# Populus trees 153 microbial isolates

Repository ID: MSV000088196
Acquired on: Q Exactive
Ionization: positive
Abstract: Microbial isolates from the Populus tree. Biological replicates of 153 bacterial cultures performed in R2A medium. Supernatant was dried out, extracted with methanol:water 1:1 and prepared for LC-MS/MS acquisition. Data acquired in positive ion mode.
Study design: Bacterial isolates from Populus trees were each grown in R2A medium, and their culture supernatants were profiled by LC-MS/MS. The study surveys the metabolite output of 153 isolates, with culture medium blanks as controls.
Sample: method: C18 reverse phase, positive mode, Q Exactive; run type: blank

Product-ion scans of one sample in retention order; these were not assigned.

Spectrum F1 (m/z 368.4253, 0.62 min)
M/Z Height
101.0598 0.168
262.9163 0.063
263.9341 0.079
280.9267 0.018
281.9448 0.167
299.9551 0.023
324.3265 0.036
327.0784 0.298
328.0819 0.042
368.4254 1.000

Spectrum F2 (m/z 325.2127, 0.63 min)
M/Z Height
242.9490 0.267
260.9597 1.000
261.0422 0.046
261.9633 0.046
278.9703 0.441
283.9756 0.041
284.2950 0.065
293.1861 0.073
295.2020 0.031
325.2125 0.247
